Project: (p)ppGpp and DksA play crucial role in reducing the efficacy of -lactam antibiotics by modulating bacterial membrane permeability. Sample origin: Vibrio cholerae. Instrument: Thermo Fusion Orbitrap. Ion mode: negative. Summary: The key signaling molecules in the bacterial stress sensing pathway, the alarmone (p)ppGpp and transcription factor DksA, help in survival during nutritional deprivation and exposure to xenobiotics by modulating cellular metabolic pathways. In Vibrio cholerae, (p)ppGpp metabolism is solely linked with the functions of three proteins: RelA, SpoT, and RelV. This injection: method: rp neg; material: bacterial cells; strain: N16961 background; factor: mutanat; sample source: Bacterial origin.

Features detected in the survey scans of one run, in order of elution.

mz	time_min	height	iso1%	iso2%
203.0562	1.62	4.1e3	-	-
226.9008	1.62	3.4e3	-	-
169.0117	1.65	1.4e4	-	-
143.0348	1.65	1.3e4	-	-
232.0827	1.65	9.0e3	-	-
234.8558	1.65	8.5e3	-	-
240.9027	1.65	8.3e3	-	-
343.8937	1.65	5.7e3	-	-
245.0781	1.65	5.4e3	-	-
377.8440	1.65	5.3e3	-	-
347.9288	1.65	5.2e3	-	-
361.8724	1.65	4.7e3	-	-
511.7924	1.65	4.6e3	-	-
265.9508	1.65	4.2e3	-	-
291.8838	1.65	4.0e3	-	-
163.0399	1.65	3.9e3	-	-
304.8695	1.65	3.3e3	-	-
131.0348	1.68	1.8e4	-	-
256.8933	1.68	1.4e4	-	-
372.0703	1.68	1.2e4	-	-
173.0089	1.68	1.2e4	-	-
269.8452	1.68	8.8e3	-	-
366.0709	1.68	8.5e3	-	-
263.9572	1.68	5.6e3	-	-
439.8886	1.68	5.1e3	-	-
437.8314	1.68	4.4e3	-	-
136.0281	1.70	3.0e4	-	-
275.8799	1.70	2.8e4	-	-
242.8876	1.70	1.4e4	-	-
234.9562	1.70	1.1e4	-	-
208.9346	1.70	1.0e4	-	-
133.0505	1.70	1.0e4	-	-
304.9441	1.70	6.3e3	-	-
492.8055	1.70	5.8e3	-	-
337.9124	1.70	4.8e3	-	-
102.0276	1.70	4.5e3	-	-
414.7894	1.70	4.1e3	-	-
266.8509	1.70	3.9e3	-	-
91.2347	1.70	3.7e3	-	-
124.0403	1.70	3.6e3	-	-
238.9520	1.70	3.5e3	-	-
191.9308	1.70	2.9e3	-	-
279.9538	1.73	2.9e4	-	-
220.0089	1.73	2.9e4	-	-
347.9413	1.73	2.7e4	-	-
181.0367	1.73	2.5e4	-	-
335.8912	1.73	2.2e4	-	-
228.9603	1.73	2.0e4	-	-
325.9593	1.73	1.6e4	-	-
231.8714	1.73	1.4e4	-	-
272.9579	1.73	1.2e4	-	-
415.9287	1.73	1.0e4	-	-
277.9676	1.73	1.0e4	-	-
323.9004	1.73	9.4e3	-	-
236.9565	1.73	9.0e3	-	-
292.9882	1.73	8.2e3	-	-
332.9768	1.73	7.7e3	-	-
219.9313	1.73	7.7e3	-	-
302.9436	1.73	6.3e3	-	-
282.9622	1.73	5.6e3	-	-
244.1304	1.73	5.4e3	-	-
327.8593	1.73	5.0e3	-	-
288.8770	1.73	4.9e3	-	-
278.8534	1.73	4.8e3	-	-
348.9494	1.73	4.1e3	-	-
307.8960	1.73	4.1e3	-	-
402.9950	1.73	4.0e3	-	-
156.8947	1.73	3.7e3	-	-
254.9903	1.73	3.1e3	-	-
229.8743	1.76	3.2e4	-	-
92.0252	1.76	2.4e4	-	-
192.9899	1.76	2.4e4	-	-
196.0227	1.76	2.2e4	-	-
287.9965	1.76	1.9e4	-	-
260.9775	1.76	1.3e4	-	-
90.9926	1.76	1.2e4	-	-
173.0090	1.76	1.2e4	-	-
173.9261	1.76	1.2e4	-	-
171.0080	1.76	1.2e4	-	-
393.9468	1.76	1.2e4	-	-
325.8624	1.76	1.1e4	-	-
237.9304	1.76	1.1e4	-	-
424.8183	1.76	8.4e3	-	-
397.9219	1.76	8.3e3	-	-
289.8857	1.76	8.0e3	-	-
210.9497	1.76	8.0e3	-	-
223.8395	1.76	7.9e3	-	-
178.0734	1.76	7.6e3	-	-
152.9784	1.76	7.1e3	-	-
264.0740	1.76	6.6e3	-	-
214.8926	1.76	6.2e3	-	-
350.8584	1.76	6.0e3	-	-
213.8732	1.76	5.8e3	-	-
117.9357	1.76	5.8e3	-	-
204.9245	1.76	5.3e3	-	-
135.0116	1.76	5.3e3	-	-
185.9939	1.76	4.7e3	-	-
403.8784	1.76	4.5e3	-	-
153.9124	1.76	3.2e3	-	-
213.0129	1.79	1.2e4	-	-
288.1203	1.79	1.1e4	-	-
76.0119	1.79	6.5e3	-	-
231.9436	1.79	5.4e3	-	-
147.9628	1.79	5.1e3	-	-
162.9824	1.79	4.9e3	-	-
163.9134	1.79	4.7e3	-	-
369.8439	1.79	4.7e3	-	-
357.8729	1.79	3.2e3	-	-
243.0988	1.82	2.4e4	-	-
333.9383	1.82	4.0e3	-	-
160.0614	1.85	3.1e4	-	-
365.8840	1.85	7.3e3	-	-
223.9022	1.85	5.0e3	-	-
330.1309	1.85	4.9e3	-	-
199.0976	1.85	4.6e3	-	-
298.9658	1.85	4.4e3	-	-
231.0987	1.85	4.2e3	-	-
220.9883	1.85	3.2e3	-	-
161.0091	1.88	2.5e4	-	-
214.9286	1.88	1.3e4	-	-
295.9028	1.88	1.2e4	-	-
212.9806	1.88	7.3e3	-	-
267.9083	1.88	6.0e3	-	-
218.8760	1.88	5.6e3	-	-
254.9214	1.88	4.9e3	-	-
91.2349	1.88	4.2e3	-	-
198.9561	1.88	3.9e3	-	-
168.8870	1.88	3.0e3	-	-
250.9787	1.91	3.1e4	-	-
296.9148	1.91	2.8e4	-	-
337.8537	1.91	2.6e4	-	-
327.9138	1.91	2.1e4	-	-
248.9834	1.91	2.0e4	-	-
285.8741	1.91	1.9e4	-	-
279.8394	1.91	1.9e4	-	-
244.9617	1.91	1.8e4	-	-
355.9143	1.91	1.7e4	-	-
320.9842	1.91	1.5e4	-	-
272.9608	1.91	1.3e4	-	-
301.9374	1.91	1.3e4	-	-
287.8712	1.91	1.3e4	-	-
174.9591	1.91	1.2e4	-	-
276.9784	1.91	1.2e4	-	-
345.8855	1.91	1.1e4	-	-
326.9609	1.91	1.0e4	-	-
91.0146	1.91	1.0e4	-	-
377.8962	1.91	1.0e4	-	-
262.9348	1.91	1.0e4	-	-
204.9731	1.91	9.8e3	-	-
270.9653	1.91	8.0e3	-	-
267.8954	1.91	8.0e3	-	-
234.9531	1.91	7.8e3	-	-
309.9087	1.91	7.8e3	-	-
198.9650	1.91	7.2e3	-	-
260.9340	1.91	7.2e3	-	-
267.9689	1.91	7.1e3	-	-
376.8539	1.91	6.7e3	-	-
373.9192	1.91	6.4e3	-	-
289.9510	1.91	6.0e3	-	-
283.9134	1.91	5.7e3	-	-
240.9499	1.91	5.5e3	-	-
282.9161	1.91	5.4e3	-	-
405.8968	1.91	4.9e3	-	-
317.8851	1.91	4.7e3	-	-
350.9037	1.91	4.7e3	-	-
240.8765	1.91	4.6e3	-	-
193.8156	1.91	4.4e3	-	-
357.9383	1.91	4.4e3	-	-
327.9198	1.91	3.9e3	-	-
385.8734	1.91	3.7e3	-	-
141.0555	1.91	3.3e3	-	-
298.9102	1.94	1.2e4	-	-
554.1236	1.94	1.1e4	-	-
136.8630	1.94	1.0e4	-	-
395.9012	1.94	1.0e4	-	-
322.9220	1.94	9.6e3	-	-
297.9006	1.94	7.0e3	-	-
114.9896	1.94	6.7e3	-	-
312.9492	1.94	6.6e3	-	-
279.9248	1.94	5.0e3	-	-
445.8838	1.94	4.8e3	-	-
303.9364	1.94	4.4e3	-	-
159.0298	1.94	4.4e3	-	-
390.9094	1.94	3.9e3	-	-
242.8735	1.94	3.3e3	-	-
275.9188	1.97	1.2e4	-	-
194.8557	1.97	5.1e3	-	-
153.8999	1.97	4.2e3	-	-
291.8651	1.97	3.8e3	-	-
371.9012	2.00	2.4e4	-	-
137.0355	2.00	1.1e4	-	-
175.9686	2.00	8.1e3	-	-
396.8912	2.00	5.6e3	-	-
556.8163	2.00	5.0e3	-	-
334.8804	2.00	3.7e3	-	-
309.8703	2.00	3.2e3	-	-
327.8773	2.00	3.1e3	-	-
132.8677	2.03	3.0e4	-	-
242.9437	2.03	2.5e4	-	-
191.9462	2.03	2.5e4	-	-
90.9932	2.03	1.6e4	-	-
127.8701	2.03	1.4e4	-	-
258.9162	2.03	1.4e4	-	-
198.9364	2.03	1.4e4	-	-
134.8660	2.03	1.4e4	-	-
277.8770	2.03	9.9e3	-	-
203.9366	2.03	9.5e3	-	-
226.9661	2.03	9.4e3	-	-
189.8706	2.03	8.7e3	-	-
259.9339	2.03	7.1e3	-	-
223.9629	2.03	6.6e3	-	-
398.0485	2.03	6.2e3	-	-
421.8836	2.03	6.0e3	-	-
225.9267	2.03	5.8e3	-	-
146.9311	2.03	5.3e3	-	-
197.8522	2.03	5.3e3	-	-
378.9187	2.03	5.1e3	-	-
286.9084	2.03	4.2e3	-	-
213.8732	2.03	4.2e3	-	-
157.0141	2.03	4.1e3	-	-
307.8959	2.03	3.9e3	-	-
162.9334	2.03	3.4e3	-	-
343.8674	2.03	3.1e3	-	-
192.9589	2.03	2.6e3	-	-
245.8949	2.06	3.1e4	-	-
115.9206	2.06	3.0e4	-	-
91.0143	2.06	1.7e4	-	-
353.8961	2.06	1.5e4	-	-
316.9481	2.06	1.4e4	-	-
420.8413	2.06	1.3e4	-	-
314.0050	2.06	1.3e4	-	-
375.8781	2.06	1.3e4	-	-
215.1038	2.06	1.0e4	-	-
310.9312	2.06	1.0e4	-	-
140.9859	2.06	1.0e4	-	-
302.8989	2.06	7.8e3	-	-
443.8656	2.06	7.5e3	-	-
265.9508	2.06	7.3e3	-	-
335.9876	2.06	7.1e3	-	-
488.8288	2.06	7.1e3	-	-
324.8809	2.06	6.9e3	-	-
197.9632	2.06	6.7e3	-	-
394.8911	2.06	6.0e3	-	-
143.8650	2.06	5.8e3	-	-
238.9318	2.06	5.4e3	-	-
391.8879	2.06	5.3e3	-	-
136.8944	2.06	4.6e3	-	-
330.9951	2.06	4.5e3	-	-
410.8126	2.06	4.1e3	-	-
266.8509	2.06	3.2e3	-	-
74.0245	2.06	3.2e3	-	-
248.9606	2.09	2.6e4	-	-
188.0564	2.09	2.2e4	-	-
267.9995	2.09	1.2e4	-	-
136.8628	2.09	7.1e3	-	-
333.9383	2.09	6.1e3	-	-
199.8869	2.09	4.3e3	-	-
172.8302	2.09	3.7e3	-	-
209.9269	2.09	3.1e3	-	-
167.8366	2.12	7.5e3	-	-
141.0192	2.12	4.2e3	-	-
224.8270	2.15	1.6e4	-	-
196.9599	2.15	1.4e4	-	-
282.8413	2.15	1.3e4	-	-
346.9196	2.15	9.7e3	-	-
284.8383	2.15	9.7e3	-	-
379.9119	2.15	9.1e3	-	-
226.8241	2.15	4.6e3	-	-
449.9482	2.18	3.6e4	-	-
232.9885	2.18	3.4e4	-	-
355.9450	2.18	3.2e4	-	-
300.9919	2.18	3.1e4	-	-
427.9661	2.18	3.0e4	-	-
206.9153	2.18	2.1e4	-	-
223.9790	2.18	2.0e4	-	-
288.9656	2.18	2.0e4	-	-
301.8955	2.18	1.8e4	-	-
199.9419	2.18	1.6e4	-	-
236.9783	2.18	1.6e4	-	-
345.9163	2.18	1.5e4	-	-
214.9963	2.18	1.4e4	-	-
268.9033	2.18	1.4e4	-	-
184.9942	2.18	1.4e4	-	-
275.8657	2.18	1.4e4	-	-
239.8890	2.18	1.3e4	-	-
298.9305	2.18	1.3e4	-	-
233.9345	2.18	1.2e4	-	-
265.9189	2.18	1.1e4	-	-
172.9542	2.18	1.0e4	-	-
220.9400	2.18	8.9e3	-	-
363.9876	2.18	8.3e3	-	-
283.8522	2.18	7.6e3	-	-
267.8984	2.18	7.2e3	-	-
116.6828	2.18	6.6e3	-	-
139.0012	2.18	6.6e3	-	-
217.9620	2.18	6.2e3	-	-
222.9617	2.18	6.1e3	-	-
325.9351	2.18	5.7e3	-	-
198.9570	2.18	5.6e3	-	-
300.9261	2.18	5.5e3	-	-
385.9698	2.18	5.2e3	-	-
361.9070	2.18	4.8e3	-	-
391.9000	2.18	4.4e3	-	-
200.9718	2.21	3.6e4	-	-
257.9475	2.21	3.6e4	18	37
204.9935	2.21	3.2e4	-	-
251.9131	2.21	2.9e4	-	-
397.0367	2.21	2.7e4	-	-
235.9191	2.21	2.6e4	-	-
278.9321	2.21	2.5e4	-	-
218.9446	2.21	2.3e4	-	-
236.9688	2.21	2.1e4	-	-
176.9749	2.21	1.9e4	-	-
273.0020	2.21	1.8e4	-	-
310.9474	2.21	1.7e4	-	-
117.0039	2.21	1.7e4	-	-
342.0056	2.21	1.6e4	-	-
245.8784	2.21	1.6e4	-	-
282.9710	2.21	1.6e4	-	-
117.0307	2.21	1.4e4	-	-
268.9594	2.21	1.3e4	-	-
423.9325	2.21	1.3e4	-	-
378.8695	2.21	1.2e4	-	-
294.9749	2.21	1.2e4	-	-
284.9318	2.21	1.1e4	-	-
253.9102	2.21	1.1e4	-	-
286.9322	2.21	9.5e3	-	-
328.9146	2.21	9.4e3	-	-
312.9479	2.21	9.1e3	-	-
117.3569	2.21	8.4e3	-	-
303.8926	2.21	7.3e3	-	-
217.9520	2.21	6.9e3	-	-
252.9818	2.21	6.6e3	-	-
373.2096	2.21	6.1e3	-	-
223.9181	2.21	5.9e3	-	-
116.6841	2.21	5.7e3	-	-
374.8752	2.21	5.3e3	-	-
189.9570	2.21	5.2e3	-	-
285.9495	2.21	4.7e3	-	-
270.9005	2.21	4.6e3	-	-
126.0559	2.21	4.1e3	-	-
465.9042	2.21	3.8e3	-	-
155.0097	2.21	2.9e3	-	-
329.9294	2.24	3.5e4	-	-
274.9763	2.24	1.7e4	-	-
204.0336	2.24	1.3e4	-	-
151.0260	2.24	1.2e4	-	-
325.0890	2.24	1.2e4	-	-
397.9169	2.24	1.1e4	-	-
389.0793	2.24	1.1e4	-	-
117.0329	2.24	1.1e4	-	-
336.9469	2.24	5.0e3	-	-
369.8833	2.24	3.1e3	-	-
281.9375	2.24	3.0e3	-	-
247.0396	2.26	1.1e4	-	-
320.0850	2.26	7.6e3	-	-
291.9665	2.26	7.5e3	-	-
91.2345	2.26	5.1e3	-	-
303.0949	2.26	5.1e3	-	-
213.8831	2.26	4.3e3	-	-
201.1132	2.26	3.3e3	-	-
245.8949	2.29	2.6e4	-	-
308.0989	2.29	1.2e4	-	-
147.0298	2.29	9.9e3	-	-
257.0894	2.29	7.9e3	-	-
209.0043	2.29	4.7e3	-	-
212.8847	2.29	4.3e3	-	-
168.8869	2.29	2.8e3	-	-
197.9024	2.32	2.9e4	-	-
229.8743	2.32	2.9e4	-	-
420.8413	2.32	1.3e4	-	-
342.0961	2.32	1.1e4	-	-
199.8868	2.32	5.2e3	-	-
209.9354	2.32	4.5e3	-	-
211.9145	2.32	4.2e3	-	-
250.9211	2.32	3.9e3	-	-
181.9174	2.32	3.4e3	-	-
91.0544	2.32	3.0e3	-	-
119.9468	2.35	3.6e4	-	-
150.9828	2.35	1.7e4	-	-
127.8701	2.35	1.4e4	-	-
210.9497	2.35	9.2e3	-	-
208.9316	2.35	7.3e3	-	-
122.8940	2.35	6.8e3	-	-
168.9489	2.35	6.3e3	-	-
228.9047	2.35	6.3e3	-	-
182.9193	2.35	6.1e3	-	-
137.8989	2.35	5.6e3	-	-
375.8436	2.35	5.2e3	-	-
148.9389	2.35	4.8e3	-	-
182.9000	2.35	4.2e3	-	-
104.9281	2.35	3.9e3	-	-
460.8563	2.35	3.6e3	-	-
165.9291	2.35	3.4e3	-	-
365.8493	2.35	2.7e3	-	-
316.0415	2.38	1.3e4	-	-
324.9892	2.38	1.2e4	-	-
129.9362	2.38	1.0e4	-	-
218.0670	2.38	7.3e3	-	-
370.9948	2.38	5.9e3	-	-
